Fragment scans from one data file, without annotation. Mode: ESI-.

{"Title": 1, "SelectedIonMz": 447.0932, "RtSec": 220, "msms": [[202.0788, 5], [447.0930, 100]]}

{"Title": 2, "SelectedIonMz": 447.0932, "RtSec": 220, "msms": [[202.0788, 11], [447.0931, 100]]}

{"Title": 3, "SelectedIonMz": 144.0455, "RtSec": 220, "msms": [[144.0455, 100]]}

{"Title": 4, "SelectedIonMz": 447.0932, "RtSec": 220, "msms": [[202.0788, 4], [447.0932, 100]]}

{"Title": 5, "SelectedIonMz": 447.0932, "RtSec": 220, "msms": [[202.0788, 5], [447.0933, 100]]}

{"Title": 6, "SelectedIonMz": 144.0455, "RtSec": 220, "msms": [[93.0347, 1], [144.0458, 100]]}

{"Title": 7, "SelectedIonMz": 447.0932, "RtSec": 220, "msms": [[447.0934, 100]]}

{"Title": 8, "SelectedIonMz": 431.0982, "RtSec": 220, "msms": [[431.0983, 100]]}

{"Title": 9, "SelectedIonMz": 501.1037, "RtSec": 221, "msms": [[497.1085, 19], [501.1038, 100]]}

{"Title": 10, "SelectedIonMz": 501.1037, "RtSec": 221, "msms": [[151.0399, 19], [501.1036, 100]]}

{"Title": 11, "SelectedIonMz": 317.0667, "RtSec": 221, "msms": [[317.0668, 100]]}

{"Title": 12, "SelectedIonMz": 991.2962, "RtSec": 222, "msms": [[991.2963, 100]]}

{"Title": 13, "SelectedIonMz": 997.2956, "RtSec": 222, "msms": [[991.2963, 50], [992.2988, 21], [993.2963, 33], [994.2962, 80], [995.2959, 87], [997.2957, 100]]}

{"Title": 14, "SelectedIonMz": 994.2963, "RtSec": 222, "msms": [[129.0669, 13], [159.8939, 31], [171.0776, 12], [283.1299, 14], [301.1404, 21], [313.9682, 18], [426.0204, 11], [692.1478, 22], [994.2942, 100]]}

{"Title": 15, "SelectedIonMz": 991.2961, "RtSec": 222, "msms": [[129.0670, 17], [156.8948, 100], [283.1298, 13], [301.1406, 16], [310.9690, 18], [405.0107, 12], [423.0211, 12], [689.1474, 14]]}

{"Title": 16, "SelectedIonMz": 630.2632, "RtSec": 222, "msms": [[630.2632, 100]]}

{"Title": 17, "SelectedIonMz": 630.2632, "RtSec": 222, "msms": [[202.0788, 29], [630.2613, 100]]}

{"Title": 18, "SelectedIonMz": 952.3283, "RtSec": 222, "msms": [[948.3257, 6], [950.3217, 100], [952.3268, 15]]}

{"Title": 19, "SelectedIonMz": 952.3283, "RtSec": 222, "msms": [[283.1300, 19], [622.1937, 7], [906.3311, 100], [907.3340, 12], [952.3319, 32]]}

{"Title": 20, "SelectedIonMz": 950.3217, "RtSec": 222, "msms": [[199.0976, 3], [630.2629, 2], [631.2658, 1], [948.3260, 6], [950.3217, 100]]}

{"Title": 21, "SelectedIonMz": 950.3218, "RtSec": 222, "msms": [[283.1302, 100], [904.3195, 30]]}

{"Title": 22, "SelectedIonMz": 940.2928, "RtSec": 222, "msms": [[202.0788, 30], [283.1302, 100]]}

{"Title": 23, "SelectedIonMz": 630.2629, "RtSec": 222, "msms": [[202.0788, 34], [630.2620, 100]]}

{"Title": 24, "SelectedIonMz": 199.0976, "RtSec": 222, "msms": [[155.1080, 100], [199.0976, 22]]}

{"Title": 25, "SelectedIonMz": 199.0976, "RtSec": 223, "msms": [[155.1080, 100], [199.0976, 24]]}

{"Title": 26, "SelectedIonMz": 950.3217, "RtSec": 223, "msms": [[202.0788, 13], [283.1301, 42], [904.3172, 100], [905.3201, 12], [950.3209, 29]]}

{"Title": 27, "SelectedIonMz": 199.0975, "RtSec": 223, "msms": [[155.1079, 100], [199.0976, 25]]}

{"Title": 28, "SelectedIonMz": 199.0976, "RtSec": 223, "msms": [[155.1078, 100], [199.0974, 33]]}

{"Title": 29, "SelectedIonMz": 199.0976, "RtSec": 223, "msms": [[199.0976, 100]]}

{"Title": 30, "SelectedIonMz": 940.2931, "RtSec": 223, "msms": [[940.2928, 100]]}

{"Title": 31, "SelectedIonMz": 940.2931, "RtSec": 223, "msms": [[202.0788, 29], [283.1301, 100]]}

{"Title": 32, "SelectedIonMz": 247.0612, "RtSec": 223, "msms": [[247.0612, 100]]}

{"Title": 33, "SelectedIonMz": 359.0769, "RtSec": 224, "msms": [[359.0769, 100]]}

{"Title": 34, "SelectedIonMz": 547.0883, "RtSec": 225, "msms": [[503.0980, 100], [547.0880, 51]]}

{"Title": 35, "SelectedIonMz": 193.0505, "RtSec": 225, "msms": [[191.0561, 14], [193.0506, 100]]}

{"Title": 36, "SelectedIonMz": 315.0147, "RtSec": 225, "msms": [[315.0147, 100]]}

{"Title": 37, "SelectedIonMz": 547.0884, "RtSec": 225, "msms": [[503.0983, 63], [547.0885, 100]]}

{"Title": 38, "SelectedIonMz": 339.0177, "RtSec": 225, "msms": [[339.0177, 100]]}

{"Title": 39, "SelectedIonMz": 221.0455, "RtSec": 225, "msms": [[80.9652, 11], [221.0453, 100]]}

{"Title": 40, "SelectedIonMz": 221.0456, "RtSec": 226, "msms": [[80.9651, 41], [221.0452, 100]]}

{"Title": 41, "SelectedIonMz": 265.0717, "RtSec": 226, "msms": [[205.0506, 32], [265.0721, 100]]}

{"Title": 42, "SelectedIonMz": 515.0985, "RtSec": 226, "msms": [[515.0984, 100]]}

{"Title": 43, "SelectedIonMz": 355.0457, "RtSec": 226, "msms": [[355.0457, 100]]}

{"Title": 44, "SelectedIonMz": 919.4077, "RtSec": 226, "msms": [[919.4079, 100]]}

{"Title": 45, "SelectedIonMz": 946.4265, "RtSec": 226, "msms": [[946.4266, 100]]}

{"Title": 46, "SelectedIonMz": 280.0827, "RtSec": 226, "msms": [[280.0828, 100]]}

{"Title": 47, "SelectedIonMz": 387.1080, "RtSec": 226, "msms": [[387.1081, 100]]}

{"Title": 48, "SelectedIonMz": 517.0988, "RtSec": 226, "msms": [[515.0999, 34], [517.0988, 100]]}

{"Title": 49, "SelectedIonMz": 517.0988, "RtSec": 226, "msms": [[517.0984, 100]]}

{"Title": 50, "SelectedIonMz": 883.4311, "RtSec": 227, "msms": [[883.4311, 100]]}

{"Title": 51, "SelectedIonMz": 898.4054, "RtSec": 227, "msms": [[129.0669, 18], [202.0788, 27], [551.2714, 48], [835.4094, 100]]}

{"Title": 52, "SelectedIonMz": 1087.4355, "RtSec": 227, "msms": [[1087.4359, 100]]}

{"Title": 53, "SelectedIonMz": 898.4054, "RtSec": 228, "msms": [[835.4099, 100], [836.4128, 46], [837.4164, 12], [838.4171, 3], [898.4055, 34]]}

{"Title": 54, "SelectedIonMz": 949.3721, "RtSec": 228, "msms": [[105.4874, 5], [202.0788, 14], [851.4035, 5], [949.3719, 100]]}

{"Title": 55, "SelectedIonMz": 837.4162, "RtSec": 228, "msms": [[835.4098, 100], [837.4157, 13]]}

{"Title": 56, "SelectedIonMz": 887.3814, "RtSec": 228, "msms": [[279.0510, 6], [287.0198, 8], [851.4049, 100], [852.4077, 46], [853.4122, 15], [854.4174, 4], [887.3814, 14]]}

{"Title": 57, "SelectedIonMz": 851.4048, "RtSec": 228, "msms": [[279.0511, 2], [287.0197, 2], [342.0463, 1], [851.4048, 100]]}

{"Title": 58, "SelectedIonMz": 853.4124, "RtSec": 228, "msms": [[851.4048, 100], [853.4120, 16]]}

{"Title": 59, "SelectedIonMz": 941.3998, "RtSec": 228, "msms": [[941.3997, 100]]}

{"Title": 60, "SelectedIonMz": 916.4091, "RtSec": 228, "msms": [[851.4048, 100], [852.4079, 46], [853.4120, 16], [854.4166, 4], [887.3813, 5], [914.4005, 27], [916.4091, 5]]}

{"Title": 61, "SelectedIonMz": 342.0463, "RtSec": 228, "msms": [[61.9884, 100], [202.0788, 24], [261.0407, 24], [279.0509, 39]]}

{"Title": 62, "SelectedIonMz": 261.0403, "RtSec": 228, "msms": [[94.6012, 100], [261.0403, 19]]}

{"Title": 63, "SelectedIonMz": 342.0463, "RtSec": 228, "msms": [[261.0403, 16], [261.0767, 21], [275.0558, 6], [279.0510, 100], [280.0544, 17], [287.0197, 79], [288.0229, 11], [342.0463, 50]]}

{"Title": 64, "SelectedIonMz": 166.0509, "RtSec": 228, "msms": [[163.0611, 2], [166.0509, 100]]}

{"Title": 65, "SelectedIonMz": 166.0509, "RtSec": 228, "msms": [[122.0373, 7], [166.0509, 100]]}

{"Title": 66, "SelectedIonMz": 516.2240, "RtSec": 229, "msms": [[516.2238, 100]]}

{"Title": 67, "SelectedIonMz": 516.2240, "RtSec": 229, "msms": [[227.0929, 67], [447.1535, 12], [516.2242, 100]]}

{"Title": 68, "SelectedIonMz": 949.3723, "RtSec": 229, "msms": [[105.4874, 5], [202.0788, 5], [851.4037, 10], [949.3719, 100]]}

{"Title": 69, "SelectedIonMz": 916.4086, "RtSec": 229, "msms": [[129.0670, 26], [202.0788, 30], [569.2781, 27], [853.4161, 100]]}

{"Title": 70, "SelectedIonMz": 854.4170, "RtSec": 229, "msms": [[851.4048, 100], [852.4079, 46], [854.4171, 4]]}

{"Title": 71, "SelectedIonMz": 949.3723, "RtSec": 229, "msms": [[851.4048, 100], [852.4079, 46], [853.4120, 16], [854.4166, 4], [887.3813, 5], [914.4005, 27], [915.4034, 12], [916.4090, 5]]}

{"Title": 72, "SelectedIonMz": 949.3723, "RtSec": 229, "msms": [[105.4873, 5], [202.0788, 6], [851.4037, 7], [949.3714, 100]]}

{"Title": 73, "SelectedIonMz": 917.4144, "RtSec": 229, "msms": [[914.4003, 100], [915.4033, 44], [917.4150, 7]]}

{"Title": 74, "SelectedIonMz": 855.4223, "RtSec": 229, "msms": [[851.4047, 100], [852.4077, 46], [853.4128, 18]]}

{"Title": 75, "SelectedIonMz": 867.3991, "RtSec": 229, "msms": [[867.3995, 100]]}

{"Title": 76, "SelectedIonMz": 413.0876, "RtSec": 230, "msms": [[413.0876, 100]]}

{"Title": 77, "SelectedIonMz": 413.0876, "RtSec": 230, "msms": [[202.0788, 7], [413.0877, 100]]}

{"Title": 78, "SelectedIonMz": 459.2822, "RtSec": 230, "msms": [[459.2822, 100]]}

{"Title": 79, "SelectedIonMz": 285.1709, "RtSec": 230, "msms": [[285.1708, 100]]}

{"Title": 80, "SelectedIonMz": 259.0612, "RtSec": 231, "msms": [[153.0194, 12], [259.0612, 100]]}

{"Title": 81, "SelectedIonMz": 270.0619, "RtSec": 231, "msms": [[270.0619, 100]]}

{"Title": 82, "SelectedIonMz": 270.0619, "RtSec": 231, "msms": [[61.9884, 100], [202.0788, 23]]}

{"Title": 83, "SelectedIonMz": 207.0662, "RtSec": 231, "msms": [[207.0662, 100]]}

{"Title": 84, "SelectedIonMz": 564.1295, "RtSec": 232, "msms": [[564.1296, 100]]}

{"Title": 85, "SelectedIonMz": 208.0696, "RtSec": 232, "msms": [[207.0662, 100], [208.0696, 12]]}

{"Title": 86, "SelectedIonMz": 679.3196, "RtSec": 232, "msms": [[679.3194, 100]]}

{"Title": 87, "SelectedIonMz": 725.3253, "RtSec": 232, "msms": [[725.3253, 100]]}

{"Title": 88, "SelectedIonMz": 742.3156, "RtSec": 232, "msms": [[195.0662, 100], [196.0696, 11], [742.3156, 46]]}

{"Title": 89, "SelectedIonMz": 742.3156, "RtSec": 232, "msms": [[82.4805, 5], [202.0788, 12], [679.3202, 4], [742.3156, 100]]}

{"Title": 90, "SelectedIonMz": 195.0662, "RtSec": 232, "msms": [[195.0663, 100]]}

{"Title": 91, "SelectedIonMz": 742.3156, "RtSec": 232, "msms": [[202.0788, 13], [742.3152, 100]]}

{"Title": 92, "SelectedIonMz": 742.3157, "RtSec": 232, "msms": [[82.4806, 5], [202.0788, 14], [679.3174, 4], [742.3152, 100]]}

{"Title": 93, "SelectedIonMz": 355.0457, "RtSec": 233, "msms": [[355.0457, 100]]}

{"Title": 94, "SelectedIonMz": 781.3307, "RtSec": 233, "msms": [[781.3309, 100]]}

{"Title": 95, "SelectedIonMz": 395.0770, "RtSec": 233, "msms": [[395.0770, 100]]}

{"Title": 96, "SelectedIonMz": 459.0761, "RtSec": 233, "msms": [[458.0729, 100], [459.0762, 23]]}

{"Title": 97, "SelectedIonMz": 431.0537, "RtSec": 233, "msms": [[431.0537, 100]]}

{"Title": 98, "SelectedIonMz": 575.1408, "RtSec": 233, "msms": [[575.1407, 100]]}

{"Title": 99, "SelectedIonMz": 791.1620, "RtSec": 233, "msms": [[791.1621, 100]]}

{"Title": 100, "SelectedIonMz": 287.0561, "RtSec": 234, "msms": [[287.0562, 100]]}
